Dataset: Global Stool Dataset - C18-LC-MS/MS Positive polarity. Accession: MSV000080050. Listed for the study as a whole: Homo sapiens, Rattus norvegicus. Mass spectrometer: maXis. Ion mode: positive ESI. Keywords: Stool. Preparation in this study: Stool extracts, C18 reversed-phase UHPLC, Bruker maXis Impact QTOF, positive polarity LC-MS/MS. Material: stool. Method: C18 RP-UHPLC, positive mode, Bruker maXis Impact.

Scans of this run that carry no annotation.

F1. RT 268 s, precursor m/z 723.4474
124.0772; 32
133.0876; 100
139.0389; 37
155.0740; 37
168.0616; 34
177.1142; 61
215.1425; 34
219.1503; 36
229.1564; 34
263.1429; 53
351.1768; 32
397.1802; 72
412.2310; 34
445.1588; 33

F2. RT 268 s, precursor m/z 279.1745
93.0731; 6
103.0564; 19
104.0581; 2
105.0723; 2
120.0822; 100
121.0873; 14
131.0557; 2
137.0612; 3
150.0558; 2
155.0762; 2
172.0819; 3
173.0597; 3
177.1486; 3
205.0602; 2

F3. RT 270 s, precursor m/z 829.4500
133.0880; 1
829.4525; 100

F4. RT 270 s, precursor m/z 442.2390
120.0821; 44
126.0950; 8
136.0770; 100
137.0809; 10
164.0746; 8
166.0892; 9
180.1055; 20
283.1484; 19
298.1284; 8
299.1425; 33
315.1376; 13
317.1539; 40
318.1561; 9
440.2223; 10

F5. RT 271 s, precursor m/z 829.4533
133.0877; 1
155.0730; 1
177.1131; 1
829.4540; 100

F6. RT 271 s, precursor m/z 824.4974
111.0462; 16
131.0716; 12
133.0874; 100
155.0724; 36
173.0829; 13
175.0993; 13
177.1138; 50
199.0993; 10
221.1392; 17
243.1230; 12
261.1391; 13
807.4683; 35
808.4756; 12
824.4933; 26

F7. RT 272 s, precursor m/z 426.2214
108.0815; 18
126.0924; 17
136.0748; 17
150.0916; 35
156.0770; 17
166.0881; 23
180.1040; 39
210.1141; 23
221.1313; 23
282.1316; 17
410.1678; 17
424.2018; 27
424.2503; 17
426.2239; 100

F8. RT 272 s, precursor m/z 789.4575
133.0877; 1
155.0728; 1
177.1153; 1
178.1175; 1
180.1037; 1
182.0827; 1
229.1574; 1
466.2280; 1
785.4207; 2
786.3356; 1
786.4267; 4
787.4259; 2
789.4579; 100

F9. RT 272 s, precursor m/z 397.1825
117.0723; 5
118.0672; 23
144.0821; 8
146.0979; 6
164.0724; 19
190.0885; 84
191.0920; 11
272.1320; 66
273.1336; 11
295.1468; 4
351.1758; 100
352.1777; 19
395.2030; 8
397.1802; 7

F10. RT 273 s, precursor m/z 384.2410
102.0710; 35
110.0737; 35
120.0830; 37
133.0884; 38
138.0934; 36
144.0773; 39
161.0649; 43
164.0709; 43
166.0867; 54
177.1112; 44
180.1053; 100
205.0555; 38
255.0983; 43
382.1333; 37

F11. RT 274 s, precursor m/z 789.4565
99.0453; 6
155.0704; 13
180.1074; 7
181.1017; 5
182.0832; 10
229.1571; 5
261.1642; 5
305.1888; 9
447.3320; 5
541.2898; 6
785.4201; 8
786.4289; 30
787.4308; 16
789.4545; 100

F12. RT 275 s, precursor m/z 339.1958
122.0613; 3
126.0942; 3
136.0776; 52
137.0803; 5
164.0727; 100
165.0753; 9
182.0836; 20
183.0855; 3
221.0720; 4
293.0611; 3

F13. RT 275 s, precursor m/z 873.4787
133.0871; 2
155.0719; 1
177.1146; 1
180.1040; 1
873.4790; 100

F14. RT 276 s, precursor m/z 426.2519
99.0452; 91
111.0453; 42
122.0667; 46
129.0559; 37
133.0874; 100
137.0609; 32
144.0793; 49
155.0718; 53
166.0900; 24
173.0844; 24
177.1140; 33
180.1032; 27
302.0271; 35
304.0219; 34

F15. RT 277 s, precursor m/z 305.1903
95.0873; 4
108.0826; 15
120.0828; 12
121.0900; 9
122.0973; 3
124.0772; 20
138.0932; 15
162.0934; 8
166.0881; 13
167.0941; 5
180.1042; 100
181.1073; 10
245.1675; 16
246.1713; 3

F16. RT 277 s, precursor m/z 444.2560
134.0621; 8
150.0565; 14
152.0728; 22
154.0873; 9
168.1033; 13
227.1200; 7
228.1273; 7
229.1361; 13
241.1360; 8
283.1477; 10
301.1592; 100
302.1628; 19
317.1533; 15
444.2550; 21

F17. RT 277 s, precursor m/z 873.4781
133.1078; 2
153.0636; 2
155.0713; 4
180.1039; 4
199.1007; 2
229.1538; 3
301.1657; 2
305.1889; 5
442.2244; 2
444.2543; 2
445.2544; 2
529.2345; 2
586.3281; 2
873.4777; 100

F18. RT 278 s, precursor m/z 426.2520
126.0920; 5
133.0884; 5
144.0780; 3
180.1040; 100
181.1072; 15
210.1164; 3
233.0714; 4
240.1118; 3
266.0461; 3
277.0971; 3
302.0249; 15
303.0290; 3
304.0215; 9
305.1870; 3

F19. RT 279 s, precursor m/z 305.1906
95.0876; 5
108.0825; 14
110.0978; 4
120.0822; 9
121.0900; 10
124.0777; 15
138.0929; 21
162.0930; 9
166.0888; 16
167.0943; 5
168.1029; 4
180.1043; 100
181.1073; 10
245.1673; 18

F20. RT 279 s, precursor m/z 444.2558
134.0614; 8
150.0561; 13
152.0722; 22
166.0883; 10
168.1038; 13
228.1270; 9
229.1355; 13
241.1368; 11
283.1467; 10
299.1436; 8
301.1585; 100
302.1613; 19
317.1540; 19
444.2561; 16

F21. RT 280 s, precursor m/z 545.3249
111.0460; 43
133.0876; 100
137.0615; 30
151.1011; 19
155.0729; 34
168.1029; 18
177.1136; 32
180.1048; 46
195.1240; 19
199.0980; 34
243.1257; 22
287.1537; 18
303.1708; 17
361.1736; 15

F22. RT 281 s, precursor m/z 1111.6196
133.0882; 5
135.0905; 2
141.0556; 2
155.0739; 3
177.1134; 2
180.1026; 2
182.0854; 2
186.0810; 2
243.1286; 2
305.1880; 4
306.1916; 2
376.2114; 2
1107.6893; 2
1111.6228; 100

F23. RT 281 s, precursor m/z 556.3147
99.0465; 39
111.0441; 44
133.0892; 56
155.0707; 42
177.1124; 56
180.1038; 100
215.1448; 32
217.1047; 60
261.1329; 70
323.0554; 33
349.1903; 66
393.2137; 91
437.2405; 86
481.2707; 34

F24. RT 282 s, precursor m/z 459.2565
111.0466; 38
180.1036; 62
185.1662; 88
199.1827; 40
213.1614; 52
221.1104; 40
235.1202; 39
294.1389; 100
331.1694; 39
349.1805; 38
375.2051; 37
419.2267; 37
435.2284; 45
437.2393; 61

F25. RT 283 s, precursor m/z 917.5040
133.0908; 5
141.0594; 6
155.0733; 5
166.0894; 3
180.1030; 5
189.0824; 3
205.1056; 4
227.0887; 3
229.1556; 3
292.0963; 3
305.1919; 6
306.1984; 5
597.3062; 3
917.5060; 100

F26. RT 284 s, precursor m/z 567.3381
99.0439; 17
111.0461; 38
113.0618; 19
133.0876; 100
137.0599; 25
151.0967; 18
155.0723; 45
177.1135; 48
180.1024; 18
195.1254; 19
199.0992; 24
331.1754; 18
375.2098; 16
564.7902; 16

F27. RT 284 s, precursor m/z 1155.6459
133.0869; 5
155.0721; 4
177.1144; 2
199.1019; 1
204.0904; 1
205.1089; 1
221.1409; 1
276.1130; 1
287.1523; 2
305.1891; 4
331.1790; 2
375.2082; 2
419.2338; 2
1155.6478; 100

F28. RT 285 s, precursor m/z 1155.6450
133.0863; 4
137.0592; 2
155.0716; 5
169.1056; 1
177.1102; 3
199.0977; 1
204.0905; 2
243.1229; 2
276.1114; 1
305.1911; 2
327.2106; 2
375.2070; 2
639.3640; 1
1155.6444; 100

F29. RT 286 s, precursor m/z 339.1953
120.0826; 4
121.0740; 3
126.0926; 6
136.0772; 56
137.0797; 9
146.0619; 4
147.0822; 3
164.0725; 100
165.0770; 10
178.0779; 3
182.0826; 34
183.0836; 6
222.1163; 3
291.1785; 3

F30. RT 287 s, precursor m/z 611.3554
133.0866; 11
180.1035; 10
343.1690; 38
344.1761; 50
345.1844; 90
346.1881; 19
469.2600; 10
470.2709; 70
471.2741; 20
486.2662; 55
487.2679; 17
608.8253; 11
609.3313; 20
611.3475; 100

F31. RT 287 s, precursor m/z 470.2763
122.0669; 7
126.0931; 8
133.0889; 8
150.0930; 6
156.0789; 14
166.0887; 7
168.0782; 7
180.1038; 17
182.0960; 10
329.1760; 7
345.1844; 100
346.1883; 21
347.1763; 23
348.1745; 9

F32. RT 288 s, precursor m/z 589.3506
111.0458; 22
133.0869; 100
134.0903; 11
137.0603; 20
155.0713; 33
175.0971; 12
177.1141; 35
180.1036; 19
195.1227; 11
199.0989; 19
239.1501; 12
287.1518; 20
586.3071; 11
586.8101; 11

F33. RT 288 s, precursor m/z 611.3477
133.0874; 11
180.1033; 8
343.1675; 17
344.1761; 23
345.1836; 57
346.1874; 12
470.2704; 68
471.2737; 19
486.2646; 51
487.2693; 14
608.3233; 14
608.8235; 19
609.3312; 21
611.3448; 100

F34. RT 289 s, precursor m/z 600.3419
111.0456; 37
133.0871; 88
155.0719; 31
177.1126; 47
180.1037; 48
217.1049; 41
243.1269; 28
261.1322; 63
305.1615; 54
346.1899; 28
349.1861; 56
393.2113; 82
437.2394; 100
481.2667; 67

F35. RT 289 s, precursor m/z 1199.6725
133.0892; 4
134.0892; 2
155.0723; 4
177.1130; 5
180.1049; 2
199.0970; 1
205.1091; 2
221.1419; 1
276.1098; 1
287.1531; 2
305.1858; 3
331.1771; 3
375.2101; 2
1199.6726; 100

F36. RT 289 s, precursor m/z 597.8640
133.0870; 100
177.1130; 35
180.1019; 41
217.1062; 35
243.1213; 28
261.1330; 27
292.0979; 88
305.1608; 39
345.1848; 35
349.1862; 38
393.2136; 40
437.2394; 57
470.2692; 38
472.2470; 36

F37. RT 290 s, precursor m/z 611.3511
133.0867; 5
166.0879; 9
180.1034; 7
344.1760; 5
345.1850; 90
346.1877; 22
470.2703; 100
471.2734; 30
472.2740; 5
486.2652; 66
487.2681; 20
608.8243; 5
609.3301; 5
611.3492; 94

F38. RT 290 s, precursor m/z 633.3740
133.0871; 49
137.0611; 14
155.0720; 14
177.1143; 24
287.1521; 12
331.1822; 9
343.1683; 100
344.1719; 28
375.2039; 9
467.2462; 12
510.2318; 10
630.3354; 35
630.8348; 41
631.3398; 18

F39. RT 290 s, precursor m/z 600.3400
131.0704; 26
133.0879; 91
155.0714; 32
177.1140; 43
180.1037; 45
217.1065; 47
261.1310; 43
287.1544; 39
305.1597; 49
349.1871; 61
393.2149; 56
437.2398; 100
438.2424; 35
481.2680; 39

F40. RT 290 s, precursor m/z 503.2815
99.0443; 34
133.0871; 78
144.0784; 32
168.1023; 37
177.1128; 48
180.1027; 100
189.0419; 32
210.0870; 61
349.1883; 27
376.1997; 26
393.2115; 29
437.2398; 53
479.2476; 31
481.2642; 41

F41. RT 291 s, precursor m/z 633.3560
133.0871; 43
155.0706; 13
177.1125; 19
180.1047; 16
217.1060; 15
287.1491; 12
305.1583; 17
343.1685; 62
344.1734; 23
437.2378; 14
630.3352; 88
630.8369; 100
631.3372; 50
631.8380; 21

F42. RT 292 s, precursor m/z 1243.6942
111.0471; 2
133.0861; 5
134.0909; 1
155.0707; 3
159.0677; 1
177.1146; 3
191.0894; 2
205.1118; 2
249.1432; 1
287.1543; 2
331.1758; 2
375.2103; 2
419.2305; 1
1243.6927; 100

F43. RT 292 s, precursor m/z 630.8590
111.0455; 23
133.0869; 100
155.0709; 33
177.1127; 41
180.1012; 44
217.1051; 36
261.1330; 34
305.1611; 27
343.1643; 22
349.1855; 44
393.2126; 39
437.2390; 52
481.2622; 30
608.3182; 33

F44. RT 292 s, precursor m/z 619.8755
111.0462; 18
133.0872; 100
155.0704; 24
177.1128; 47
199.0992; 18
217.1057; 26
243.1250; 19
261.1309; 27
305.1599; 48
349.1859; 29
393.2136; 49
437.2363; 47
481.2646; 40
525.2894; 21

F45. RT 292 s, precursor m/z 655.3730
120.0828; 22
133.0875; 100
155.0726; 25
177.1133; 49
180.1036; 24
195.1243; 21
239.1514; 26
287.1490; 34
331.1788; 24
344.1765; 21
510.2205; 27
652.3522; 48
652.8526; 61
653.3492; 36

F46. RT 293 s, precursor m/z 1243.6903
133.0855; 7
134.0860; 3
155.0708; 6
177.1096; 2
186.0797; 3
199.0971; 2
287.1450; 2
303.1743; 2
305.1824; 2
331.1761; 2
419.2326; 2
463.2496; 2
1240.7466; 2
1243.6927; 100

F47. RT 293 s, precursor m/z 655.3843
111.0454; 19
133.0864; 100
155.0714; 27
177.1136; 57
180.1037; 21
195.1233; 22
243.1224; 21
283.1747; 19
327.2021; 21
331.1755; 17
375.2044; 22
652.3463; 34
652.8480; 65
653.3509; 29

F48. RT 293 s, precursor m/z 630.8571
111.0461; 36
133.0868; 100
137.0602; 24
155.0708; 20
177.1116; 56
180.1033; 27
243.1229; 22
261.1316; 21
305.1581; 22
343.1662; 49
349.1826; 26
393.2114; 21
437.2374; 40
481.2654; 26

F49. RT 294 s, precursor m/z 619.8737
133.0855; 100
155.0701; 34
177.1117; 39
180.1028; 32
217.1065; 31
221.1349; 27
243.1268; 36
261.1304; 50
305.1582; 37
349.1850; 54
393.2095; 68
437.2405; 62
481.2654; 58
525.2878; 38

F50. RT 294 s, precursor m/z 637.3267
343.1671; 34
344.1754; 100
345.1776; 20
346.1810; 2
468.2503; 2
469.2594; 17
470.2630; 6
512.2416; 11
513.2445; 4
637.3278; 43

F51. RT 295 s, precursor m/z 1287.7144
133.0866; 6
155.0698; 2
175.0936; 1
177.1126; 3
191.0926; 1
243.1229; 2
269.1414; 1
287.1517; 2
288.1439; 1
305.1925; 1
331.1769; 2
375.2023; 2
637.3257; 3
1287.7166; 100

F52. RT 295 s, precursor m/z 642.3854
133.0860; 18
177.1132; 11
343.1650; 19
344.1723; 75
345.1770; 100
346.1800; 73
347.1832; 16
437.2361; 11
470.2625; 14
471.2649; 20
481.2653; 9
514.2477; 14
639.3316; 44
640.3364; 17

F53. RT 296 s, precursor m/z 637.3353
271.1468; 4
343.1703; 65
344.1794; 100
344.7853; 2
345.1810; 37
346.1828; 4
468.2547; 4
469.2635; 24
470.2663; 9
512.2454; 20
513.2483; 6
637.3329; 43

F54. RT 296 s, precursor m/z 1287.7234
126.0581; 2
133.0882; 8
155.0717; 4
159.0678; 2
177.1151; 3
204.0880; 2
205.1084; 3
221.1367; 2
243.1225; 2
331.1760; 3
375.2023; 3
419.2332; 4
637.3177; 5
1287.7246; 100

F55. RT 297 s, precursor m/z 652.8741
133.0870; 100
155.0715; 28
177.1128; 45
180.1047; 32
243.1251; 28
261.1323; 23
287.1490; 28
305.1614; 25
349.1861; 27
393.2122; 27
437.2403; 31
481.2652; 33
482.2326; 47
525.2928; 29

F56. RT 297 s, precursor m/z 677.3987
111.0464; 13
133.0864; 100
155.0711; 22
177.1126; 49
180.1027; 17
243.1253; 16
287.1513; 14
375.2025; 18
393.2127; 13
419.2311; 15
674.3621; 55
674.8674; 37
675.3671; 36
675.8610; 13

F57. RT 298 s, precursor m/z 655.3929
111.0462; 15
133.0881; 100
137.0619; 15
155.0725; 25
175.1000; 9
177.1142; 54
180.1058; 9
199.0986; 15
243.1257; 21
287.1519; 12
331.1792; 12
652.3542; 15
652.8542; 24
653.3589; 12

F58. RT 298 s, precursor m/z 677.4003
131.0714; 13
133.0881; 72
137.0635; 12
155.0732; 21
177.1151; 33
261.1352; 15
287.1514; 12
305.1606; 14
349.1855; 16
437.2445; 16
674.3728; 100
674.8706; 81
675.3696; 64
675.8731; 15

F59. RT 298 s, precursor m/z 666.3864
111.0454; 23
133.0882; 100
155.0722; 31
177.1151; 50
180.1046; 22
199.1009; 21
217.1077; 36
261.1347; 51
305.1609; 50
349.1894; 67
393.2161; 42
437.2426; 58
481.2700; 64
525.2983; 33

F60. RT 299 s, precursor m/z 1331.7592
133.0884; 8
134.0910; 2
155.0740; 3
159.0658; 2
177.1131; 2
180.1025; 2
186.0806; 2
221.1425; 2
331.1830; 2
375.2128; 2
376.2192; 2
419.2361; 2
507.2675; 2
1331.7617; 100

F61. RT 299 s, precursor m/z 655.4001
111.0467; 16
113.0628; 12
131.0728; 10
133.0892; 100
137.0636; 13
155.0735; 20
175.1015; 9
177.1170; 51
195.1284; 12
199.1012; 14
243.1283; 15
283.1822; 13
287.1554; 10
327.2086; 10

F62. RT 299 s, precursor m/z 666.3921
133.0884; 100
177.1158; 49
217.1108; 22
261.1373; 30
287.1540; 20
305.1649; 53
349.1925; 55
393.2203; 51
437.2459; 60
438.2491; 25
466.2479; 25
481.2742; 62
525.3031; 45
569.3295; 23

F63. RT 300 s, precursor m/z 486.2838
166.0919; 3
178.1025; 5
180.1046; 5
182.0946; 5
196.1122; 9
343.1854; 8
344.1868; 3
345.1520; 5
359.2056; 24
360.2075; 8
361.1965; 100
362.1982; 24
484.2939; 6
486.2840; 21

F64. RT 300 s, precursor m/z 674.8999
113.0602; 14
133.0890; 100
137.0644; 17
155.0738; 18
177.1163; 40
199.1023; 15
261.1372; 16
287.1553; 22
305.1630; 22
349.1925; 21
393.2193; 29
437.2460; 32
481.2763; 34
525.3022; 34

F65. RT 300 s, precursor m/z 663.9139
111.0470; 19
133.0898; 100
137.0631; 18
155.0735; 29
177.1155; 37
261.1387; 39
305.1640; 37
349.1927; 48
393.2212; 43
437.2456; 58
438.2526; 22
481.2727; 51
525.3008; 40
569.3297; 27

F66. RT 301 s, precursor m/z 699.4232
133.0904; 82
155.0756; 19
177.1184; 39
199.1017; 15
305.1660; 18
331.1882; 14
349.1954; 15
393.2185; 12
419.2399; 12
437.2511; 19
481.2769; 18
696.3938; 100
696.8940; 62
697.3953; 43

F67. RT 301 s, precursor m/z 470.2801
110.0747; 7
126.0951; 4
152.0748; 4
156.0815; 8
166.0914; 21
178.0912; 6
180.1077; 12
182.0992; 4
285.1696; 10
344.1848; 19
345.1927; 100
346.1399; 7
346.1947; 24
470.2804; 49

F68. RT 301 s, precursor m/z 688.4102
133.0903; 100
137.0620; 17
155.0741; 20
177.1184; 46
261.1380; 28
287.1584; 26
305.1666; 26
349.1941; 41
393.2232; 46
437.2486; 53
481.2756; 48
482.2772; 19
525.3040; 25
569.3299; 21

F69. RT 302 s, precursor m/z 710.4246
133.0896; 100
137.0648; 26
155.0758; 39
168.1101; 31
177.1184; 76
180.1093; 63
305.1692; 49
331.1836; 32
349.1944; 62
393.2256; 50
437.2542; 74
438.2523; 30
481.2771; 69
525.3046; 89

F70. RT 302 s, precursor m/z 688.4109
133.0900; 100
155.0746; 26
177.1184; 44
217.1124; 27
261.1395; 28
287.1574; 21
305.1664; 43
349.1924; 36
393.2226; 46
437.2491; 61
438.2538; 21
481.2783; 58
525.3077; 49
569.3292; 21

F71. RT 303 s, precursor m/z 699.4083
133.0896; 14
155.0754; 4
177.1177; 7
287.1575; 4
305.1664; 4
393.2226; 4
481.2769; 7
525.3073; 6
569.3327; 5
696.3929; 27
696.8940; 14
697.3969; 14
697.9016; 4
699.4025; 100

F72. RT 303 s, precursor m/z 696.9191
111.0478; 32
133.0902; 100
155.0762; 24
177.1179; 51
217.1096; 19
261.1369; 28
287.1544; 28
305.1678; 36
349.1946; 31
393.2214; 32
437.2515; 47
481.2804; 47
525.3069; 42
569.3372; 25

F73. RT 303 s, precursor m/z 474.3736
120.0855; 16
133.0912; 12
136.0902; 33
168.1050; 19
180.1067; 54
182.0977; 100
217.1128; 13
233.0761; 15
346.1422; 13
346.2026; 16
347.1420; 17
347.1835; 18
437.2491; 15
474.3740; 15

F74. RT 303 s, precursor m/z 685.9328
111.0480; 19
133.0905; 100
168.1066; 19
177.1181; 47
180.1068; 18
239.1559; 21
261.1382; 27
287.1548; 28
305.1676; 31
349.1936; 46
393.2231; 32
437.2484; 57
481.2752; 57
525.3041; 40

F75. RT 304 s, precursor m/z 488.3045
110.0754; 6
168.1069; 3
178.1038; 29
179.1061; 3
180.1076; 6
184.1138; 7
196.1150; 100
197.1168; 9
488.3048; 16

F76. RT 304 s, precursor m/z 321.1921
108.0851; 71
126.0953; 22
134.1014; 6
136.0803; 80
137.0835; 8
150.0965; 100
151.0992; 11
168.1078; 62
169.1099; 7
178.0917; 42
196.1032; 20
233.1714; 14
261.1697; 8
275.1852; 14

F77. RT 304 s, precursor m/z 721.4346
133.0900; 93
137.0634; 15
155.0754; 12
177.1184; 38
287.1613; 14
305.1655; 22
419.2400; 13
437.2516; 16
481.2802; 14
525.3070; 13
718.4079; 100
718.9111; 70
719.4122; 38
719.9086; 17

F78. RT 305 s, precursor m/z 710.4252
111.0479; 20
133.0907; 100
137.0647; 19
155.0750; 23
177.1180; 52
217.1121; 26
261.1396; 26
305.1661; 28
349.1946; 31
393.2229; 35
437.2502; 41
481.2767; 42
525.3060; 29
569.3358; 21

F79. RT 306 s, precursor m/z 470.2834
126.0959; 4
166.0919; 11
178.0924; 2
180.1085; 5
194.0876; 2
272.1602; 3
285.1703; 5
303.1804; 3
344.1855; 5
345.1948; 100
346.1967; 21
347.1991; 3
470.2837; 45

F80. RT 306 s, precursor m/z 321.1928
108.0850; 92
109.0875; 9
126.0962; 23
134.1022; 7
136.0805; 90
150.0963; 100
151.1001; 11
168.1083; 72
169.1102; 9
178.0914; 45
194.1243; 9
196.1036; 28
233.1742; 12
275.1871; 9

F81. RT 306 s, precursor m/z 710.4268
133.0907; 100
175.1027; 23
177.1188; 57
180.1073; 22
239.1559; 19
261.1384; 39
305.1703; 47
349.1935; 47
393.2228; 45
437.2497; 48
481.2784; 60
525.3062; 73
569.3344; 38
613.3646; 21

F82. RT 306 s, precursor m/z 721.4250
133.0909; 43
137.0643; 6
155.0764; 11
177.1185; 19
221.1457; 8
243.1275; 9
393.2245; 6
437.2538; 8
481.2820; 9
525.3082; 7
718.4114; 29
718.9142; 20
719.4107; 13
721.4197; 100

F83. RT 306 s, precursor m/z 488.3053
110.0756; 5
168.1074; 7
178.1040; 39
180.1084; 12
184.1135; 5
196.1146; 100
197.1190; 13
345.1567; 15
346.1582; 4
361.1992; 12
362.2020; 5
393.2267; 5
474.3759; 5
488.3019; 22

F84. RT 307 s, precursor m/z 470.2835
126.0958; 7
166.0924; 13
178.0924; 2
180.1086; 9
194.0882; 3
272.1602; 4
285.1702; 6
303.1799; 3
344.1851; 7
345.1946; 100
346.1968; 23
347.2006; 3
470.2836; 42

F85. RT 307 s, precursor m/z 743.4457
111.0496; 15
133.0907; 94
155.0742; 17
177.1178; 57
349.1956; 16
393.2267; 27
437.2505; 26
481.2778; 22
525.3055; 16
569.3360; 16
740.4248; 100
740.9289; 88
741.4249; 69
741.9274; 23

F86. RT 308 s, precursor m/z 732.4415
133.0912; 100
155.0753; 25
177.1182; 65
180.1082; 25
261.1398; 20
287.1580; 20
305.1681; 44
349.1958; 38
393.2240; 39
437.2531; 51
481.2799; 53
525.3096; 49
569.3364; 28
613.3619; 21

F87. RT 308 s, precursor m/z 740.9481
111.0494; 16
133.0906; 100
155.0762; 28
175.1031; 23
177.1179; 52
261.1405; 24
287.1569; 17
305.1693; 25
349.1971; 21
393.2225; 26
437.2516; 28
481.2799; 25
525.3093; 31
569.3364; 22

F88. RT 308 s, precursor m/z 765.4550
133.0911; 58
137.0643; 11
155.0760; 15
177.1185; 43
180.1067; 15
221.1471; 8
239.1574; 9
327.2108; 17
375.2149; 9
419.2459; 12
481.2824; 10
762.4401; 22
762.9370; 21
765.4484; 100

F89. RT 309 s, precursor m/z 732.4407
133.0912; 100
177.1178; 39
217.1084; 16
261.1380; 19
305.1680; 20
331.1857; 13
349.1954; 26
393.2253; 28
437.2522; 41
481.2804; 44
525.3085; 38
526.3076; 16
569.3322; 26
613.3682; 13

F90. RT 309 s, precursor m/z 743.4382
133.0903; 31
155.0761; 8
177.1176; 18
180.1076; 6
199.1031; 6
349.1920; 5
393.2237; 6
437.2510; 6
481.2784; 7
525.3094; 6
740.4215; 18
740.9237; 17
741.4233; 9
743.4313; 100

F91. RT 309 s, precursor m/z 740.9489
133.0914; 100
134.0937; 20
155.0757; 25
177.1176; 67
180.1075; 21
195.1291; 22
243.1319; 19
287.1611; 17
305.1671; 26
349.1944; 22
437.2514; 24
481.2809; 35
525.3066; 37
569.3351; 24
